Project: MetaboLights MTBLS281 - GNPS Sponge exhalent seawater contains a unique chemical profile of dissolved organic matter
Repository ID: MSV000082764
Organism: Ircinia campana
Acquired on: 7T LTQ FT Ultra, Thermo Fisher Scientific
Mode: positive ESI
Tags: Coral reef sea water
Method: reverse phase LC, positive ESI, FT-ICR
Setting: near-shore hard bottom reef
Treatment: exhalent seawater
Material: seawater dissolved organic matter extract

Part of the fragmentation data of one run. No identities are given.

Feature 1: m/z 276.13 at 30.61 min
217.0915 (119), 220.1673 (138), 230.1707 (287), 232.1359 (139), 233.1010 (152), 234.1654 (144), 246.1142 (148), 248.1141 (196), 258.0706 (999), 259.1125 (182)

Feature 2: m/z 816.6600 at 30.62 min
611.7081 (355), 679.9178 (336), 688.3859 (460), 712.6647 (314), 726.2152 (597), 735.6475 (334), 757.9268 (630), 758.5274 (999), 774.2094 (460), 798.6008 (466)

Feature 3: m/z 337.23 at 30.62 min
278.1048 (229), 278.9206 (265), 291.2372 (159), 292.1820 (152), 293.2322 (252), 294.2114 (148), 295.3347 (161), 309.1111 (279), 319.0869 (999), 320.0712 (410)

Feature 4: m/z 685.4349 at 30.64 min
331.3179 (357), 413.3629 (305), 557.4498 (387), 605.3287 (385), 623.3381 (348), 638.7875 (388), 641.4503 (349), 667.2405 (999), 668.2228 (551), 671.5414 (340)

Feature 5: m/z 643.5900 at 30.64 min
314.2548 (629), 398.1929 (452), 549.3188 (567), 575.2153 (794), 597.1394 (793), 600.3056 (622), 605.7080 (622), 608.4341 (561), 625.2396 (871), 626.0418 (999)

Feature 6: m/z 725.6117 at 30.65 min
431.1920 (365), 432.0760 (999), 446.2816 (146), 474.0853 (148), 646.3824 (181), 658.0745 (202), 679.8772 (212), 684.2727 (193), 687.9899 (142), 708.4090 (314)

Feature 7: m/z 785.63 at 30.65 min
331.6536 (323), 480.3949 (316), 683.2141 (540), 727.6703 (643), 741.1927 (325), 742.3211 (302), 743.4961 (999), 749.1209 (358), 767.2626 (771), 768.5874 (328)

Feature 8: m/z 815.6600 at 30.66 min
375.2381 (159), 437.9847 (181), 610.5519 (165), 649.2711 (143), 679.6833 (167), 725.3221 (369), 748.2247 (193), 757.5258 (895), 771.3197 (277), 773.5352 (999)

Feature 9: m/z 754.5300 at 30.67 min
402.0662 (31), 406.0143 (39), 550.0787 (37), 571.5067 (173), 695.3120 (999), 708.0563 (63), 710.3282 (35), 736.5342 (45), 737.2790 (28), 754.5377 (31)

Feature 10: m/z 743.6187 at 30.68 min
439.9088 (222), 489.4043 (262), 558.4960 (179), 560.4774 (184), 569.5686 (153), 615.5148 (420), 696.2321 (252), 699.2077 (180), 725.2845 (999), 736.9144 (182)

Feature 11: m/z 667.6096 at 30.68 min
320.2908 (516), 410.1828 (619), 496.9597 (467), 545.2371 (911), 599.3917 (631), 608.4315 (805), 621.0253 (758), 649.2976 (851), 650.5164 (525), 651.4993 (999)

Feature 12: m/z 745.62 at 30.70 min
284.2045 (449), 305.3232 (463), 387.3526 (451), 618.6452 (643), 657.3402 (436), 698.9426 (697), 701.4120 (647), 709.4952 (593), 727.4666 (740), 728.4753 (999)

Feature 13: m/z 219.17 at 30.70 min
160.1232 (52), 173.9980 (58), 174.9993 (70), 177.0204 (142), 177.9143 (96), 189.0951 (77), 191.1808 (146), 201.1132 (159), 202.1293 (171), 203.0758 (999)

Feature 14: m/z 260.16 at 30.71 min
200.0793 (274), 201.0547 (230), 215.1259 (219), 216.0697 (254), 217.0034 (226), 218.1101 (236), 231.1497 (199), 232.0936 (359), 242.0316 (999), 243.1823 (317)

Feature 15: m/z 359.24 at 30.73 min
273.2462 (180), 287.1421 (165), 300.2296 (255), 313.0714 (130), 314.1423 (192), 315.1243 (404), 331.1516 (143), 332.0674 (157), 341.1130 (999), 342.1390 (503)

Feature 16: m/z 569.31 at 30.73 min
317.2097 (193), 433.1852 (253), 507.3982 (262), 523.2147 (337), 524.4821 (250), 525.1868 (550), 526.3102 (244), 550.5004 (284), 551.2977 (999), 552.2485 (675)

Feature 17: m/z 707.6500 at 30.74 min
303.2173 (317), 421.1229 (267), 571.2029 (346), 579.5477 (286), 647.6392 (260), 661.0591 (344), 661.8329 (409), 677.1562 (289), 689.2696 (999), 690.1094 (392)

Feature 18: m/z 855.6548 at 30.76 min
368.3812 (722), 567.9898 (535), 571.3845 (404), 761.9049 (900), 765.4526 (477), 788.4358 (999), 796.0589 (482), 798.0349 (939), 809.9416 (867), 838.0867 (614)

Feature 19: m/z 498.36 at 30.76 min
319.1533 (49), 412.8156 (62), 438.2975 (999), 439.2768 (57), 453.1079 (46), 454.1969 (92), 462.1793 (44), 463.3074 (50), 480.2928 (331), 481.2372 (144)

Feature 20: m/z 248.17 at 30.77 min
188.0237 (142), 189.1670 (212), 190.1410 (136), 202.0531 (207), 204.0641 (186), 205.0758 (181), 206.1516 (247), 220.0543 (174), 230.1132 (999), 231.0619 (323)

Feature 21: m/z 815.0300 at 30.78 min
463.6595 (437), 641.3186 (384), 653.3836 (388), 670.8687 (546), 679.0130 (571), 754.5224 (574), 756.3783 (578), 768.8716 (999), 796.0291 (680), 796.9256 (678)

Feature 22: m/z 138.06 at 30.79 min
79.9529 (39), 82.0555 (97), 82.9583 (44), 95.9899 (255), 96.9063 (999), 109.1156 (28), 110.0466 (700), 120.0062 (97), 120.9122 (212), 123.0284 (48)

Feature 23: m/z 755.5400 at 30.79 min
431.0946 (66), 461.1699 (65), 572.2125 (69), 595.2725 (84), 627.2227 (82), 686.9147 (93), 695.4689 (131), 696.3489 (999), 697.0099 (71), 708.8588 (108)

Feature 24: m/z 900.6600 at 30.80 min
420.0602 (536), 426.6759 (483), 544.9109 (724), 601.9927 (832), 628.0665 (507), 754.4521 (999), 782.5510 (727), 807.5342 (743), 811.1944 (570), 853.8206 (507)

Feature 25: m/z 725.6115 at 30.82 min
431.0270 (999), 445.2464 (93), 449.3224 (134), 473.4630 (102), 588.9531 (87), 601.4360 (81), 609.4221 (79), 656.7561 (111), 679.2453 (196), 689.3566 (143)

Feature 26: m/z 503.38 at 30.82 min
193.0819 (257), 358.0491 (215), 435.0486 (355), 443.1257 (211), 457.1028 (485), 459.1630 (450), 485.2850 (478), 486.1807 (347), 486.8171 (268), 487.3852 (999)

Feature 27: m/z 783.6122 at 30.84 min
393.2029 (142), 515.4734 (165), 557.3033 (215), 655.4141 (154), 665.4642 (252), 699.3901 (153), 733.2922 (160), 737.4669 (144), 764.9023 (171), 765.6157 (999)

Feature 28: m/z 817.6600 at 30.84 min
629.4336 (482), 727.5049 (320), 748.8970 (514), 759.3877 (999), 770.9388 (533), 773.0178 (582), 776.8807 (500), 781.1421 (349), 789.2023 (373), 799.3318 (446)

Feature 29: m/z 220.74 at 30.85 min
163.1207 (247), 175.0625 (237), 176.0836 (322), 176.9973 (355), 178.0049 (282), 179.0314 (289), 192.0659 (280), 202.0005 (686), 203.0224 (999), 204.1004 (546)

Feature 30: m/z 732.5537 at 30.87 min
383.9442 (354), 422.2413 (452), 610.2361 (464), 652.5816 (999), 664.0754 (925), 688.4520 (493), 696.6541 (822), 698.7255 (429), 701.2784 (431), 715.1859 (662)

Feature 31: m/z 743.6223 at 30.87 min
256.9979 (348), 324.3523 (293), 565.1799 (209), 639.1464 (341), 698.0571 (266), 701.8649 (376), 707.9761 (302), 720.1383 (216), 726.5177 (999), 727.3837 (394)

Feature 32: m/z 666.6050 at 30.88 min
521.3551 (796), 529.8318 (558), 550.7564 (578), 602.7590 (839), 622.2441 (588), 623.3374 (971), 638.9558 (582), 648.2957 (999), 648.9697 (530), 649.5284 (902)

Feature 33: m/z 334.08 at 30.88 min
287.9927 (280), 289.1884 (151), 290.0521 (392), 291.2501 (136), 292.0746 (131), 305.1922 (159), 306.2018 (299), 315.1769 (477), 316.1526 (999), 317.2622 (177)

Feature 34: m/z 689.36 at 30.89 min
208.0637 (414), 333.2208 (469), 406.2820 (685), 543.2343 (819), 630.5237 (999), 643.1538 (509), 645.4678 (895), 670.2619 (891), 671.2687 (736), 672.2051 (443)

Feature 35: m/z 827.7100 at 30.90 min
442.2587 (210), 508.2782 (168), 549.6072 (359), 571.3823 (999), 573.3378 (257), 587.6426 (200), 737.5774 (212), 758.9922 (416), 783.0742 (174), 791.5005 (152)

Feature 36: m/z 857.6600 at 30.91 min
403.4115 (208), 508.4887 (209), 587.2123 (210), 688.6435 (386), 725.2424 (417), 788.7883 (295), 811.5068 (300), 814.9851 (246), 815.5878 (999), 822.4028 (196)

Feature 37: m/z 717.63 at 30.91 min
323.2069 (238), 375.1588 (399), 553.4314 (312), 605.1491 (251), 649.1051 (270), 671.3171 (436), 676.4422 (383), 681.4918 (313), 699.3751 (999), 700.2839 (360)

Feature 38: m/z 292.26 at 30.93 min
206.8553 (31), 219.1736 (999), 232.2014 (31), 246.0952 (41), 248.0976 (37), 249.2581 (35), 250.1313 (31), 264.0702 (62), 274.0903 (211), 275.1046 (105)

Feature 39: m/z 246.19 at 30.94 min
187.0273 (219), 187.9994 (240), 200.0061 (264), 201.0863 (287), 202.2183 (278), 204.0218 (370), 214.9614 (216), 218.1243 (378), 228.0844 (999), 229.0724 (637)

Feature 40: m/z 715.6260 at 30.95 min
332.3340 (459), 349.1536 (487), 391.0903 (829), 421.3970 (455), 455.3998 (401), 494.2057 (525), 578.8777 (565), 601.0767 (462), 657.3002 (811), 697.4611 (999)

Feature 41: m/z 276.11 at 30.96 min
216.0294 (187), 217.0133 (91), 230.1532 (131), 231.0966 (106), 232.0690 (186), 234.0892 (91), 248.1168 (123), 258.1317 (550), 259.0859 (172), 276.1086 (999)

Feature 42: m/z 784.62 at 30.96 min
376.9755 (636), 430.4071 (698), 608.5449 (393), 666.4030 (611), 668.4739 (579), 723.4226 (365), 724.2116 (805), 726.4087 (522), 749.2977 (392), 766.5156 (999)

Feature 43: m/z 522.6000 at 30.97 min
377.3287 (156), 437.4072 (170), 453.6937 (278), 463.2510 (191), 477.2229 (282), 478.1001 (182), 479.2121 (538), 486.9658 (403), 504.1787 (472), 505.2874 (999)

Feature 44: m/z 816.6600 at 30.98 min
235.9838 (144), 379.2925 (322), 520.5910 (145), 541.2158 (163), 721.0922 (149), 726.6996 (157), 757.4178 (173), 758.3891 (999), 774.1277 (178), 776.1232 (205)

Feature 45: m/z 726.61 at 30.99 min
361.3950 (334), 431.0101 (624), 432.2209 (999), 490.2769 (322), 582.3474 (470), 635.1280 (298), 658.6786 (437), 680.2333 (321), 684.0753 (394), 708.0979 (620)

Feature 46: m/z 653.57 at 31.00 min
313.1740 (228), 369.3015 (255), 383.3121 (323), 401.3426 (231), 462.1133 (255), 558.5654 (222), 608.7186 (328), 609.3199 (222), 635.2936 (999), 636.1385 (332)

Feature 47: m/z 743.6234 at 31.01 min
272.2005 (186), 298.2027 (190), 448.9227 (168), 661.3533 (263), 683.7719 (178), 699.4165 (164), 701.0720 (205), 725.4211 (999), 726.1181 (216), 727.6219 (214)

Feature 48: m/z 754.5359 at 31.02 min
405.8476 (34), 498.2959 (32), 549.7850 (35), 571.4238 (159), 591.6023 (37), 607.4297 (35), 627.4498 (24), 695.3677 (999), 708.2001 (48), 736.3851 (48)

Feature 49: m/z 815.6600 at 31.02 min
426.4439 (125), 487.2812 (154), 544.3592 (129), 551.1151 (267), 707.9620 (129), 747.5754 (150), 757.4160 (999), 768.6503 (279), 797.5373 (162), 799.3914 (212)

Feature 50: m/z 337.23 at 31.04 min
252.9942 (132), 279.0036 (223), 291.2257 (135), 292.0016 (143), 293.0998 (171), 301.1121 (165), 309.1693 (259), 310.3000 (130), 319.1340 (999), 320.1189 (638)

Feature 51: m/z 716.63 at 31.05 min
373.2717 (381), 393.1646 (541), 464.2839 (450), 558.2229 (327), 575.2970 (410), 589.8013 (387), 620.3971 (352), 668.5736 (378), 680.3630 (334), 698.0884 (999)

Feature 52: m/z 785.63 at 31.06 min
395.3817 (724), 479.3674 (603), 489.1876 (679), 649.4094 (464), 666.4637 (876), 701.4465 (476), 727.5252 (520), 743.4208 (999), 749.3671 (577), 767.5692 (483)

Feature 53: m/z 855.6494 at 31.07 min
552.3927 (178), 583.5646 (350), 596.9850 (206), 605.5916 (329), 693.8320 (217), 718.2222 (436), 718.7277 (370), 778.9692 (445), 797.0541 (320), 837.2123 (999)

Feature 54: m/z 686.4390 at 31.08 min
462.9267 (308), 533.9819 (288), 639.5280 (499), 640.0297 (463), 641.6006 (303), 643.1982 (771), 649.5661 (282), 668.3080 (999), 669.3249 (269), 670.4763 (324)

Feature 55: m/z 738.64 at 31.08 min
500.2727 (418), 564.2865 (481), 570.6872 (597), 663.3443 (503), 670.5445 (999), 694.3787 (730), 701.3162 (449), 720.3015 (716), 721.3550 (840), 726.9290 (607)

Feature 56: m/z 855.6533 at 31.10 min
412.3185 (499), 440.6557 (783), 444.3900 (850), 485.0757 (999), 534.0272 (756), 626.9784 (735), 719.6414 (639), 771.4326 (683), 810.1104 (534), 821.1396 (524)

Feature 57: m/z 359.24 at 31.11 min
287.2035 (65), 299.0792 (71), 301.2039 (62), 315.2271 (78), 316.1965 (122), 331.1956 (106), 331.9997 (94), 341.1569 (379), 342.0960 (167), 359.2401 (999)

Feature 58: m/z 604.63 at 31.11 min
405.1606 (417), 417.2939 (423), 477.1237 (326), 488.4098 (462), 536.1570 (630), 545.1264 (326), 568.8552 (325), 576.6071 (349), 586.3747 (565), 587.2216 (999)

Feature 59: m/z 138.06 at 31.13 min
55.9193 (214), 78.9986 (132), 95.1144 (104), 96.0183 (528), 109.9492 (999), 111.1053 (258), 119.9336 (265), 121.0733 (382), 123.0759 (162), 128.9653 (64)

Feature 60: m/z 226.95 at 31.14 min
90.9306 (130), 158.8181 (999), 184.1323 (68), 185.1752 (63), 198.0476 (66), 199.1341 (75), 208.2220 (175), 209.0502 (160), 210.1254 (45), 212.1366 (47)

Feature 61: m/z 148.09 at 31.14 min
65.9338 (175), 105.9023 (860), 106.8779 (999), 115.0026 (97), 119.9599 (62), 121.0429 (91), 124.8382 (123), 131.1687 (65), 133.8976 (154)

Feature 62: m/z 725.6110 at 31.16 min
219.0673 (114), 367.1698 (91), 388.2497 (128), 431.0767 (999), 449.1494 (250), 475.5576 (107), 575.3809 (94), 623.9878 (125), 681.1531 (179), 707.2617 (167)

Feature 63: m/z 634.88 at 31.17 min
197.0051 (369), 433.1482 (383), 508.3041 (416), 550.5618 (568), 566.6705 (999), 574.4647 (407), 575.3620 (423), 591.1915 (451), 598.3365 (340), 616.0984 (691)

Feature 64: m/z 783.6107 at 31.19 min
237.0493 (336), 375.1453 (357), 440.1628 (308), 465.1451 (320), 567.4508 (297), 655.4125 (519), 728.3827 (331), 736.8467 (554), 765.5160 (999), 766.0834 (430)

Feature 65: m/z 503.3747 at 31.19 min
192.9742 (287), 435.0576 (147), 445.1087 (150), 457.2485 (157), 459.1629 (380), 460.2111 (221), 475.1674 (155), 485.1513 (815), 486.1859 (586), 487.2481 (999)

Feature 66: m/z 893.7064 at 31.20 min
416.1625 (458), 451.2202 (422), 487.4274 (636), 562.3416 (531), 573.3987 (390), 586.2323 (470), 811.5688 (490), 821.6198 (659), 825.2278 (539), 847.4740 (999)

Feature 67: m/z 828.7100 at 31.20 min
467.3221 (693), 483.5168 (428), 532.3844 (351), 550.4649 (317), 572.5581 (999), 573.5643 (519), 725.3477 (326), 744.0048 (386), 768.4644 (453), 810.8820 (358)

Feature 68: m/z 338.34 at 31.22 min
176.9921 (79), 240.1815 (105), 254.2107 (74), 279.2405 (85), 294.1351 (87), 296.1452 (71), 303.2935 (554), 320.1493 (383), 321.2996 (999), 324.1874 (81)

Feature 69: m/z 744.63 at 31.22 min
420.4145 (142), 455.2055 (235), 556.5174 (182), 617.6367 (181), 685.0561 (217), 686.4377 (254), 700.2262 (310), 701.3443 (397), 709.2433 (176), 726.3787 (999)

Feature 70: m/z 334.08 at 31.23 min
272.0663 (241), 288.0604 (376), 289.1463 (286), 290.1909 (284), 292.1952 (190), 305.1110 (218), 306.0972 (237), 315.1441 (580), 316.1362 (999), 317.2493 (207)

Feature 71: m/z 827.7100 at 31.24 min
526.5742 (154), 549.4851 (571), 562.1425 (152), 564.3408 (241), 571.4261 (999), 573.4341 (114), 755.3810 (184), 769.5384 (202), 783.5527 (255), 809.4439 (267)

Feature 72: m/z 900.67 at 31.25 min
524.1473 (427), 537.3969 (526), 739.8046 (532), 756.2983 (489), 782.5164 (382), 784.1118 (999), 812.7076 (495), 841.8485 (348), 864.1311 (882), 882.2004 (432)

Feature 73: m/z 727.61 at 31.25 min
339.3593 (253), 432.9186 (652), 475.1106 (352), 493.4920 (312), 526.4335 (314), 599.5582 (504), 667.5670 (284), 683.3604 (558), 709.2975 (999), 709.8781 (352)

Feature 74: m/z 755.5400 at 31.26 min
413.0677 (62), 415.3390 (75), 572.4747 (259), 687.0303 (106), 695.3745 (251), 696.3892 (999), 709.0815 (143), 713.3198 (102), 720.1691 (68), 738.4474 (58)

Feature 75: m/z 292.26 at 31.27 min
219.1353 (999), 232.1814 (44), 232.9718 (28), 248.0821 (64), 248.9852 (32), 251.0350 (59), 264.2010 (68), 265.1757 (40), 274.1903 (290), 275.1994 (98)

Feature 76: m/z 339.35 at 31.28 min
268.0809 (77), 283.1641 (94), 296.1218 (107), 297.0507 (103), 297.9747 (81), 303.2614 (271), 304.2555 (729), 312.1110 (83), 321.2404 (560), 322.2598 (999)

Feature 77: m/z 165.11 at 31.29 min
82.8662 (131), 94.9538 (39), 122.1334 (65), 122.9495 (184), 124.0513 (904), 135.8958 (21), 137.0564 (126), 138.0351 (56), 147.0218 (102), 147.9638 (999)

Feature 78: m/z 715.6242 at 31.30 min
345.2454 (334), 552.1759 (384), 630.6354 (261), 631.4670 (238), 669.1458 (999), 671.2452 (813), 673.1118 (302), 686.9210 (315), 697.3838 (758), 698.1713 (317)

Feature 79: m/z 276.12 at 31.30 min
216.1009 (250), 216.9529 (179), 218.1051 (233), 230.1397 (323), 231.0783 (207), 232.1471 (293), 234.2165 (391), 248.1138 (276), 258.1428 (999), 259.1214 (282)

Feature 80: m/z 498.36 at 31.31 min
274.0583 (61), 425.0788 (57), 429.2425 (60), 430.6927 (70), 438.4218 (999), 455.2355 (101), 462.2650 (106), 470.2880 (114), 480.3708 (520), 481.2801 (291)

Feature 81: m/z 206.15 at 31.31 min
136.1211 (165), 146.9296 (164), 150.1964 (120), 162.0848 (208), 162.9631 (261), 164.0311 (619), 164.9251 (407), 178.0681 (432), 188.0129 (999), 189.0466 (342)

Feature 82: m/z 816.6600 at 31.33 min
253.0459 (116), 359.8316 (104), 465.2351 (84), 560.3798 (99), 730.9553 (78), 758.3688 (999), 770.1816 (232), 774.3988 (102), 775.6539 (101), 797.7245 (94)

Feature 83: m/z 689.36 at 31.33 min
413.1073 (310), 424.4748 (349), 467.4290 (464), 551.9901 (353), 631.0894 (553), 643.0879 (700), 645.9619 (574), 662.5842 (745), 671.3301 (999), 672.1732 (343)

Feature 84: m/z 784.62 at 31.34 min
517.9854 (449), 648.9963 (277), 656.0267 (599), 666.3477 (369), 668.6445 (593), 716.0660 (489), 716.9449 (356), 726.2581 (364), 739.9971 (366), 766.6738 (999)

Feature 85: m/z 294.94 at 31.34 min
226.8704 (999), 234.1466 (210), 235.1948 (275), 236.0458 (197), 250.0075 (201), 252.0410 (246), 266.0414 (228), 276.1078 (919), 277.0990 (841), 278.1029 (225)

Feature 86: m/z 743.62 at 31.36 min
493.2544 (448), 571.2735 (286), 600.8658 (280), 607.8845 (312), 683.1487 (284), 685.4363 (327), 700.0695 (425), 715.6732 (314), 725.3719 (999), 727.7745 (318)

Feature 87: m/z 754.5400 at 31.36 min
460.2766 (34), 539.3214 (46), 549.4217 (45), 571.2663 (202), 686.4774 (46), 695.3361 (999), 707.7937 (36), 708.7763 (52), 710.5024 (37), 736.3906 (41)

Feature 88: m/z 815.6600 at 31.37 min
324.1160 (83), 421.3607 (146), 449.2068 (128), 475.2551 (95), 678.4567 (82), 725.5222 (102), 755.7503 (88), 757.5339 (999), 773.6464 (134), 778.9654 (154)

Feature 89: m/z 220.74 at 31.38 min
160.9898 (239), 162.1269 (266), 176.1157 (359), 176.9967 (370), 178.0959 (489), 179.0926 (307), 192.9793 (234), 202.0169 (878), 203.0394 (999), 204.0791 (530)

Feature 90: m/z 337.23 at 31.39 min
263.2028 (211), 277.1133 (261), 278.1526 (450), 291.2183 (247), 292.0583 (339), 293.2124 (340), 295.0731 (232), 319.0638 (999), 319.8999 (240), 323.2784 (235)

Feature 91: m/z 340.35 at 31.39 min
254.9498 (77), 281.1071 (98), 295.1017 (83), 296.9812 (81), 304.3129 (403), 305.2827 (502), 312.1607 (73), 313.2115 (83), 322.1858 (999), 323.2774 (996)

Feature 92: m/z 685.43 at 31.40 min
437.4591 (674), 447.0108 (268), 557.3688 (360), 611.4371 (371), 625.6127 (302), 639.2084 (999), 666.5139 (604), 667.3290 (440), 668.3004 (691), 675.8061 (279)

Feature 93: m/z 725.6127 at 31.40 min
431.1757 (999), 432.0948 (760), 450.2623 (521), 597.4153 (260), 658.8367 (333), 666.5659 (264), 667.2504 (438), 684.2225 (666), 690.2440 (563), 708.9329 (538)

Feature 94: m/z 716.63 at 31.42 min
373.1986 (326), 542.3254 (973), 575.2814 (705), 589.5405 (590), 590.6741 (378), 612.4323 (442), 670.2498 (380), 673.4714 (512), 684.5511 (563), 698.3312 (999)

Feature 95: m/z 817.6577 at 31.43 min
423.0219 (257), 493.2295 (256), 680.8882 (276), 729.2952 (266), 759.6075 (496), 771.0881 (430), 773.2814 (436), 775.3928 (999), 776.8608 (266), 799.4751 (659)

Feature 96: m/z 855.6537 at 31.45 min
414.1380 (737), 466.0710 (478), 488.8221 (590), 509.1534 (505), 522.4856 (792), 587.5312 (465), 693.7308 (512), 720.3369 (585), 783.0416 (999), 793.9018 (681)

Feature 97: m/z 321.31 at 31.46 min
134.9337 (55), 233.1837 (52), 262.2396 (72), 264.2187 (57), 276.1340 (61), 277.2567 (72), 278.2379 (72), 293.1486 (50), 303.1927 (999), 304.1751 (173)

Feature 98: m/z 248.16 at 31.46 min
188.0942 (270), 189.0357 (204), 190.0122 (252), 202.1290 (188), 204.1751 (323), 206.2453 (298), 207.1342 (167), 220.2762 (278), 230.0801 (999), 231.0590 (459)

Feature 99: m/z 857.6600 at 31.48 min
422.1824 (197), 477.1463 (287), 535.2134 (324), 720.8720 (287), 721.9684 (243), 725.4907 (544), 789.1860 (358), 815.5703 (999), 821.0984 (247), 821.9096 (589)

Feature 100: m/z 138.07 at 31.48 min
55.9083 (513), 93.1240 (72), 95.8918 (407), 96.9734 (999), 109.0212 (357), 109.9051 (720), 110.9501 (115), 117.0342 (95), 120.0363 (145), 121.0059 (177)

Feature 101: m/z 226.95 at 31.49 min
151.9645 (42), 158.8531 (999), 168.0561 (48), 184.1538 (93), 185.1223 (42), 191.1070 (36), 198.0980 (69), 199.0970 (64), 208.0571 (105), 209.1096 (256)

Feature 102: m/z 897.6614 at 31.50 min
556.9813 (999), 590.0823 (617), 724.8136 (588), 830.3828 (968), 837.7534 (551), 852.5180 (908), 854.5138 (866), 856.0659 (568), 860.8493 (785), 880.0205 (620)

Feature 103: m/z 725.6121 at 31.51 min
429.7469 (160), 431.0698 (999), 447.2028 (147), 449.0095 (183), 515.3200 (156), 588.9014 (129), 679.1302 (132), 683.1534 (167), 689.1367 (189), 707.2433 (511)

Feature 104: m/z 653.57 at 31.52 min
341.0692 (121), 383.1458 (199), 509.3504 (101), 533.5676 (92), 534.1365 (135), 594.5561 (106), 607.2796 (251), 617.3666 (90), 635.3051 (497), 653.5760 (999)

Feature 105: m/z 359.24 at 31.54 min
300.1292 (106), 303.2077 (73), 313.2530 (131), 315.2236 (107), 316.1351 (209), 331.0612 (85), 332.0837 (70), 341.2077 (521), 342.1843 (354), 359.2404 (999)

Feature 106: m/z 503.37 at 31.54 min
192.8629 (220), 384.8368 (152), 445.1962 (270), 457.2728 (147), 459.3203 (240), 460.0927 (157), 475.4034 (155), 485.1481 (720), 486.2552 (481), 487.2309 (999)

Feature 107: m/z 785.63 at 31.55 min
311.1862 (403), 529.3020 (357), 613.6183 (337), 625.2845 (267), 683.1527 (404), 693.4717 (294), 725.2875 (301), 743.5558 (999), 767.1608 (843), 767.7856 (651)

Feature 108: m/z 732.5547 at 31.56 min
437.0062 (642), 530.4660 (685), 548.2813 (735), 605.4940 (433), 612.8782 (411), 614.9734 (437), 636.6414 (650), 672.9959 (454), 685.5002 (999), 704.0509 (400)

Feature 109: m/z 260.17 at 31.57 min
200.1442 (216), 201.1020 (166), 214.1754 (206), 215.0816 (177), 216.1147 (255), 217.1011 (217), 218.0565 (295), 232.0695 (205), 242.0563 (999), 243.0280 (242)

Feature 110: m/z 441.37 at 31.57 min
352.3287 (207), 373.1176 (275), 381.3481 (275), 383.1013 (251), 395.1379 (258), 397.3500 (242), 413.1209 (250), 414.2585 (190), 423.1386 (999), 424.0795 (808)

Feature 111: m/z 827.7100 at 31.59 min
531.2452 (302), 549.5057 (183), 551.5365 (227), 571.4736 (999), 573.4210 (468), 574.3729 (319), 641.4573 (177), 745.4272 (203), 781.2480 (253), 784.1042 (225)

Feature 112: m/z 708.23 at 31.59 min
322.1360 (377), 359.0247 (510), 502.0161 (376), 548.2842 (730), 605.2655 (384), 661.5272 (403), 662.3486 (479), 663.2397 (999), 689.0996 (539), 690.7325 (889)

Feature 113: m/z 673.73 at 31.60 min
569.2509 (511), 604.6466 (658), 613.3027 (999), 627.1122 (913), 629.2838 (827), 630.4405 (954), 637.6762 (996), 646.4844 (744), 655.2129 (806), 656.0143 (764)

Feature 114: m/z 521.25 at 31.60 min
331.0888 (205), 405.6658 (334), 453.2369 (232), 462.2502 (192), 465.2884 (195), 474.9771 (214), 477.1842 (567), 485.3578 (220), 503.2630 (999), 504.3100 (256)

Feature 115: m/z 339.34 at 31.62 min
149.0086 (89), 198.0229 (78), 226.0451 (81), 254.1750 (88), 255.2231 (98), 268.1972 (70), 303.3261 (656), 304.2819 (712), 321.2477 (984), 322.2296 (999)

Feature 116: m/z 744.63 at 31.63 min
410.3981 (277), 420.1715 (230), 470.4577 (251), 563.9674 (251), 630.4948 (256), 649.5490 (380), 697.6554 (251), 701.3727 (363), 726.3623 (999), 727.1641 (423)

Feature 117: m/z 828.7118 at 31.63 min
521.3711 (330), 549.4276 (761), 571.2484 (556), 572.3864 (999), 574.4959 (382), 684.0308 (308), 692.6745 (441), 708.4045 (289), 727.1495 (374), 810.5033 (364)

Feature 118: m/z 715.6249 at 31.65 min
395.2991 (623), 408.8479 (691), 507.1009 (536), 646.5510 (978), 648.0033 (488), 654.9612 (541), 668.9689 (999), 669.6497 (496), 679.5352 (508), 698.1658 (658)
